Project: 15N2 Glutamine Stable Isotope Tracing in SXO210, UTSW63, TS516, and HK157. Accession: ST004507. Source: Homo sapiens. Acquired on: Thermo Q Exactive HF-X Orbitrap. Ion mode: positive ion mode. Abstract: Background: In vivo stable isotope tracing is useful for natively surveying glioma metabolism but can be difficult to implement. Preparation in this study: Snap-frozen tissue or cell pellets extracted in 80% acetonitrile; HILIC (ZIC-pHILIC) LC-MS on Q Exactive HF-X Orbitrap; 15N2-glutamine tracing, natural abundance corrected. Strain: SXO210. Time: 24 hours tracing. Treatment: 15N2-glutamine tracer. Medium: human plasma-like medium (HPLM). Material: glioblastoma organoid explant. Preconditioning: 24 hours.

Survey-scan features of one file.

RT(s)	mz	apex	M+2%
118	346.331	3.0e5	-
118	165.113	2.8e5	-
119	506.359	4.7e5	-
119	727.544	2.8e5	-
120	428.396	7.7e5	-
120	89.059	6.4e5	-
120	339.288	5.1e5	-
120	428.300	3.5e5	-
120	385.272	3.0e5	-
121	216.122	8.3e5	-
121	100.084	6.0e5	-
121	373.061	4.2e5	-
121	785.488	3.1e5	-
121	86.060	2.2e5	-
123	331.204	9.4e5	-
123	209.153	3.7e5	-
123	428.323	2.9e5	-
124	423.329	1.2e6	-
124	663.451	7.0e5	-
124	165.113	4.6e5	-
124	95.085	4.2e5	-
124	400.386	3.8e5	-
125	91.054	7.1e5	-
125	416.213	6.4e5	-
125	432.236	6.3e5	-
125	149.023	5.4e5	-
125	399.250	3.7e5	-
125	149.074	2.8e5	-
126	119.085	4.5e5	-
126	444.331	2.9e5	-
126	109.101	2.7e5	-
127	361.204	5.8e5	-
127	480.343	5.7e5	-
127	100.075	5.1e5	-
127	775.544	4.6e5	-
127	280.263	3.4e5	-
127	99.580	2.2e5	-
128	242.283	8.2e5	-
128	510.354	6.9e5	-
128	172.133	5.5e5	-
128	547.357	4.3e5	-
128	218.211	3.8e5	-
128	74.060	3.5e5	-
128	804.551	3.0e5	-
128	163.148	2.7e5	-
129	400.326	1.2e6	-
129	526.376	5.9e5	-
129	272.185	5.7e5	-
129	352.320	4.7e5	-
129	496.398	4.1e5	-
129	708.542	3.2e5	-
131	309.125	1.2e6	-
131	526.291	5.3e5	-
131	441.331	5.2e5	-
131	835.601	5.1e5	-
131	832.582	4.2e5	-
131	445.184	4.0e5	-
131	741.525	3.7e5	-
131	799.542	3.6e5	-
132	492.367	1.0e6	-
132	85.028	7.1e5	-
132	234.205	5.1e5	-
132	764.521	4.3e5	-
132	478.328	3.9e5	-
132	754.536	3.1e5	-
133	394.294	1.5e6	-
133	221.169	1.5e6	-
133	464.335	1.2e6	-
133	361.273	1.0e6	-
133	503.294	8.3e5	-
133	104.107	8.0e5	-
133	274.164	7.5e5	-
133	767.540	6.7e5	-
133	358.294	6.5e5	-
133	792.553	5.7e5	-
133	225.253	5.0e5	-
133	180.174	3.6e5	-
133	745.555	3.4e5	-
133	202.107	3.3e5	-
133	730.536	3.2e5	-
133	461.284	3.2e5	-
133	440.357	2.9e5	-
134	510.390	1.4e6	-
134	508.374	1.2e6	-
134	498.413	8.2e5	-
134	198.185	8.0e5	-
134	84.508	7.2e5	-
134	738.541	5.8e5	-
134	518.320	5.6e5	-
134	192.122	4.3e5	-
134	240.231	3.1e5	-
134	84.619	2.7e5	-
135	468.307	1.1e6	-
135	384.310	8.2e5	-
135	93.076	3.9e5	-
135	207.123	3.8e5	-
135	372.443	3.3e5	-
135	613.554	3.2e5	-
135	190.143	3.1e5	-
136	438.319	1.1e6	-
136	343.294	6.4e5	-
136	271.177	6.3e5	-
136	262.200	5.2e5	-
136	212.163	4.4e5	-
136	162.112	4.0e5	-
136	246.206	3.1e5	-
136	356.279	3.1e5	-
136	392.291	2.6e5	-
137	113.070	1.5e6	-
137	454.291	1.4e6	-
137	438.296	1.3e6	-
137	326.377	1.1e6	-
137	119.060	1.0e6	-
137	316.247	8.1e5	-
137	164.081	5.3e5	-
137	96.044	4.8e5	-
137	230.174	3.8e5	-
137	719.538	3.6e5	-
137	127.086	3.5e5	-
137	677.556	3.2e5	-
138	97.039	1.1e6	-
138	235.120	7.5e5	-
138	412.304	6.8e5	-
138	221.084	4.7e5	-
138	577.517	4.0e5	-
138	484.383	3.5e5	-
138	749.529	2.6e5	-
140	154.086	1.1e6	-
140	782.604	7.2e5	-
140	388.392	6.3e5	-
140	341.304	5.4e5	-
140	465.315	5.1e5	-
140	652.534	4.9e5	-
140	655.563	3.5e5	-
140	330.314	2.8e5	-
141	228.126	1.6e6	-
141	279.090	8.8e5	-
141	370.367	7.6e5	-
141	440.312	6.6e5	-
141	630.552	4.0e5	-
141	83.081	3.9e5	-
141	176.070	2.6e5	-
142	386.289	1.3e6	-
142	340.393	1.2e6	-
142	312.361	1.1e6	-
142	788.542	8.8e5	-
142	377.228	2.1e5	-
142	272.294	1.8e5	-
143	332.343	9.6e5	-
143	104.070	5.9e5	-
143	332.442	4.1e5	-
143	172.133	4.1e5	-
143	239.148	3.8e5	-
144	754.572	1.3e6	-
144	240.268	6.5e5	-
144	151.115	4.4e5	-
144	332.346	4.4e5	-
144	603.532	3.8e5	-
145	605.548	9.3e5	-
145	740.519	3.4e5	-
145	98.984	1.9e5	-
146	171.148	1.5e6	-
146	791.560	1.5e6	-
146	400.377	7.2e5	-
146	285.334	4.3e5	-
146	783.606	2.7e5	-
146	87.055	2.5e5	-
146	76.074	2.4e5	-
146	528.408	1.9e5	-
148	838.557	1.5e6	-
148	91.054	1.1e6	-
148	789.545	4.6e5	-
148	342.335	3.7e5	-
148	168.122	3.6e5	-
148	332.220	3.1e5	-
148	119.126	2.4e5	-
148	718.571	2.4e5	-
148	298.096	2.3e5	-
148	676.545	2.3e5	-
149	304.398	5.1e5	-
149	149.023	2.7e5	-
149	304.330	2.6e5	-
149	304.269	2.3e5	-
149	502.388	1.5e5	-
150	651.533	4.7e5	-
150	842.584	4.6e5	-
150	340.320	1.3e5	-
151	346.309	7.8e5	-
151	76.074	4.1e5	-
151	78.955	3.2e5	-
151	253.190	3.0e5	-
151	834.524	2.7e5	-
151	213.240	2.4e5	-
151	300.470	2.0e5	-
152	91.054	1.1e6	-
152	226.115	2.6e5	-
152	123.066	1.9e5	-
153	212.236	8.1e5	-
153	304.200	5.3e5	-
153	86.060	4.0e5	-
153	705.577	3.2e5	-
153	862.555	2.5e5	-
153	148.063	2.2e5	-
153	313.142	1.8e5	-
153	130.089	1.6e5	-
153	89.079	1.5e5	-
153	77.862	1.1e5	-
154	302.283	8.0e5	-
154	372.346	4.8e5	-
154	112.075	3.7e5	-
154	244.263	3.1e5	-
154	446.118	2.5e5	-
154	76.039	1.9e5	-
154	130.059	1.9e5	-
154	213.094	1.6e5	-
156	131.089	1.1e6	-
156	455.244	7.0e5	-
156	376.356	4.2e5	-
156	203.183	2.9e5	-
156	762.526	2.6e5	-
156	745.619	2.4e5	-
156	304.319	2.2e5	-
157	304.291	8.1e5	-
157	304.400	4.0e5	-
157	227.116	4.0e5	-
157	84.044	2.3e5	-
157	226.619	1.7e5	-
157	828.513	1.7e5	-
157	725.554	1.5e5	-
157	702.541	1.5e5	-
158	213.105	1.3e5	-
158	546.352	1.3e5	-
158	256.174	1.3e5	-
159	227.117	4.4e5	-
159	304.314	3.6e5	-
159	116.107	2.6e5	-
159	172.133	2.2e5	-
159	170.096	1.7e5	-
159	118.065	1.6e5	-
159	347.313	1.4e5	-
159	179.063	1.3e5	-
159	159.112	1.2e5	-
160	167.092	9.2e5	-
160	360.273	5.6e5	-
160	816.570	4.3e5	-
160	199.180	3.0e5	-
160	300.325	2.6e5	-
160	138.091	2.2e5	-
160	748.583	1.8e5	-
160	304.278	1.5e5	-
160	440.372	1.5e5	-
161	430.388	1.6e6	-
161	815.694	2.6e5	-
161	187.126	2.2e5	-
161	249.144	2.2e5	-
161	385.152	1.1e5	-
162	304.311	7.0e5	-
162	279.092	2.2e5	-
162	423.181	2.0e5	-
162	223.063	1.8e5	-
162	470.367	1.4e5	-
162	242.283	1.1e5	-
162	209.041	9.0e4	-
164	188.091	4.2e5	-
164	227.061	2.9e5	-
164	288.215	2.3e5	-
164	783.607	2.2e5	-
164	430.087	9.0e4	-
165	318.278	2.9e5	-
165	94.929	2.4e5	-
165	90.055	2.0e5	-
165	344.227	1.6e5	-
165	89.071	1.4e5	-
165	745.555	1.1e5	-
166	373.349	1.7e5	-
166	227.184	1.6e5	-
166	96.044	1.2e5	-
166	749.528	1.1e5	-
167	824.649	1.3e5	-
168	226.115	1.7e5	-
168	72.081	1.6e5	-
168	834.597	1.4e5	-
168	483.326	1.0e5	-
168	545.341	9.8e4	-
168	126.102	8.6e4	-
169	706.592	2.5e5	-
169	718.591	1.7e5	-
169	718.572	1.3e5	-
169	775.602	1.3e5	-
169	212.153	1.2e5	-
170	311.133	1.1e5	-
170	341.304	1.0e5	-
170	219.108	1.0e5	-
170	797.588	9.5e4	-
172	814.629	1.7e5	-
172	227.096	1.5e5	-
172	212.152	1.4e5	-
172	730.571	1.2e5	-
172	745.619	1.1e5	-
172	248.169	1.1e5	-
173	74.097	2.8e5	-
173	396.181	1.4e5	-
173	304.203	1.4e5	-
173	227.142	1.2e5	-
174	74.060	2.9e5	-
174	352.305	1.4e5	-
174	125.107	9.0e4	-
174	570.457	8.8e4	-
174	971.670	8.1e4	-
175	402.356	1.3e6	-
175	256.299	4.0e5	-
175	227.132	2.4e5	-
175	89.071	1.5e5	-
175	780.551	1.4e5	-
175	110.071	1.1e5	-
175	468.387	9.6e4	-
175	754.537	6.7e4	-
176	106.086	9.8e5	-
176	214.090	8.0e5	-
176	271.318	5.3e5	-
176	123.080	3.2e5	-
176	763.595	3.1e5	-
176	227.187	2.8e5	-
176	212.100	2.8e5	-
176	354.284	2.6e5	-
176	136.021	2.3e5	-
176	416.372	1.9e5	-
176	689.557	1.2e5	-
176	510.390	1.1e5	-
176	262.110	1.0e5	-
176	394.294	9.5e4	-
176	394.352	8.8e4	-
176	184.578	7.8e4	-
177	116.070	4.3e5	-
177	781.591	2.6e5	-
177	528.408	2.5e5	-
177	199.180	2.5e5	-
177	438.377	2.1e5	-
177	508.375	1.7e5	-
177	96.922	1.7e5	-
177	227.114	1.6e5	-
177	702.539	1.3e5	-
177	904.589	1.0e5	-
177	518.320	9.5e4	-
177	227.103	9.0e4	-
177	419.314	8.0e4	-
177	730.535	7.8e4	-
177	104.016	7.4e4	-
178	91.054	5.1e5	-
178	740.520	1.6e5	-
178	212.038	1.5e5	-
178	756.582	1.4e5	-
178	447.116	1.4e5	-
178	775.543	1.4e5	-
178	745.555	1.4e5	-
178	660.486	1.1e5	-
178	271.165	7.3e4	-
180	212.101	2.5e5	-
180	214.099	1.7e5	-
180	168.122	1.5e5	-
180	179.063	1.5e5	-
181	98.071	1.5e5	-
181	613.553	9.6e4	-
181	156.138	7.3e4	-
181	77.815	7.0e4	-
182	111.055	2.4e5	-
182	707.539	1.9e5	-
182	336.192	1.7e5	-
182	807.570	1.5e5	-
182	195.087	9.7e4	-
182	72.044	8.9e4	-
182	194.997	7.6e4	-
183	728.557	1.8e5	-
183	357.087	1.5e5	-
183	209.012	1.4e5	-
183	114.066	1.3e5	-
183	400.355	1.3e5	-
183	781.553	1.0e5	-
183	452.392	9.1e4	-
183	114.073	8.7e4	-
183	335.278	8.2e4	-
184	168.065	1.1e6	-
184	144.101	3.3e5	-
184	112.895	2.0e5	-
184	396.331	1.8e5	-
184	82.052	1.5e5	-
184	718.592	9.6e4	-
184	454.374	8.6e4	-
184	438.296	7.3e4	-
185	160.042	5.1e5	-
185	228.268	3.3e5	-
185	226.619	2.1e5	-
185	208.127	8.7e4	-
185	795.572	8.1e4	-
186	335.105	5.1e5	-
186	150.055	3.9e5	-
186	176.070	2.9e5	-
186	766.572	1.2e5	-
186	194.117	1.2e5	-
186	154.086	8.8e4	-
